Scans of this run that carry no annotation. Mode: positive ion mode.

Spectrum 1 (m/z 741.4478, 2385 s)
605.477	999
606.480	402
611.430	345
405.297	198
383.317	125
461.361	87
607.478	83
406.303	64
439.379	62
384.321	55

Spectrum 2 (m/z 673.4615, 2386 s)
605.476	999
606.479	380
405.298	234
383.316	230
257.152	178
461.360	120
611.429	119
607.482	100
384.320	94
568.446	84

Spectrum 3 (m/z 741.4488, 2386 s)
605.475	999
606.480	408
611.430	252
405.299	191
383.316	116
607.481	96
461.362	90
406.302	74
439.379	56
462.367	41

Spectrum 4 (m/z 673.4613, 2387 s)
605.476	999
606.479	383
405.298	275
383.317	182
257.151	133
611.429	109
461.359	104
607.482	86
439.379	84
90.977	64

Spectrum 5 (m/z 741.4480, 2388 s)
605.477	999
606.479	443
405.298	227
611.430	188
383.316	126
607.483	95
461.361	74
439.379	63
90.976	46
384.319	40

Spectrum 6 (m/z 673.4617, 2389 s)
605.476	999
606.479	428
405.298	297
383.316	231
461.361	131
611.429	118
439.379	100
257.152	99
607.483	84
406.302	78

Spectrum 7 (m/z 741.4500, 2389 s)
605.476	999
606.480	370
405.298	182
611.429	167
383.317	143
461.360	107
607.482	91
406.303	61
439.380	59
384.320	35

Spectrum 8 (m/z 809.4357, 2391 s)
226.952	999
158.964	368
90.977	353
605.475	196
606.477	88
611.430	63
227.956	28
101.071	23

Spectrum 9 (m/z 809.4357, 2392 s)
226.952	999
90.977	440
158.965	391
605.477	192
606.481	92
405.296	68
611.427	45
227.956	26
461.360	26
283.262	26

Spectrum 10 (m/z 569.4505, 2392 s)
569.456	999
233.140	413
513.390	354
101.071	180
405.209	165
248.896	141
199.151	125
235.132	122
226.950	121
214.909	115

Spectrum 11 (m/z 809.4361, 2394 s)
226.952	999
90.976	516
158.964	474
605.477	197
606.476	88
611.431	72
227.956	46
383.316	33
405.298	29
439.382	29

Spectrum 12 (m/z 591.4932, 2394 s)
591.497	999
319.154	784
421.189	577
589.376	364
320.157	237
422.190	198
193.013	191
423.184	141
238.999	84
361.004	56

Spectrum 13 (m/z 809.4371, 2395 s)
226.952	999
158.964	388
90.977	384
605.474	168
606.479	90
607.483	24
405.298	22
611.431	20

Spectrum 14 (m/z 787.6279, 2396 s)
787.627	999
309.277	87
211.087	74
605.474	63
606.481	58
611.429	33
612.430	26
87.043	26
207.026	21
553.385	19

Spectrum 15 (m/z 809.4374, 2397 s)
226.952	999
158.964	385
90.977	239
605.477	176
606.479	72
227.954	45
611.427	33
406.300	27
383.314	24
405.297	21

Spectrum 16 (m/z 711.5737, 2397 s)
711.576	999
101.071	366
641.512	287
132.989	189
605.476	131
135.003	112
709.562	110
642.515	109
364.978	74
276.946	72

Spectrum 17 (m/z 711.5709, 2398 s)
711.572	999
132.988	211
101.071	194
641.509	137
642.518	113
90.978	99
709.556	90
87.056	80
605.480	75
542.956	72

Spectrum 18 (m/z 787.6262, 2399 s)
787.630	999
605.475	86
309.280	76
211.087	58
310.281	32
365.211	31
606.486	27
198.994	25
205.045	23
89.060	21

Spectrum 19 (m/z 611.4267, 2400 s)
611.428	999
284.240	560
485.288	386
101.072	264
432.129	262
285.246	184
71.086	168
414.120	153
569.454	138
242.846	133

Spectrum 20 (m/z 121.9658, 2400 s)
94.065	999
79.054	722
64.927	684
81.070	586
62.929	355
120.046	338
107.073	312
80.056	274
92.048	266
82.065	231

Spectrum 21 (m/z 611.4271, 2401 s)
611.428	999
284.241	594
485.289	248
101.072	222
432.128	183
285.242	177
414.122	176
355.069	159
555.407	148
283.262	145

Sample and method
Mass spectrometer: maXis
Run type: blank
Study: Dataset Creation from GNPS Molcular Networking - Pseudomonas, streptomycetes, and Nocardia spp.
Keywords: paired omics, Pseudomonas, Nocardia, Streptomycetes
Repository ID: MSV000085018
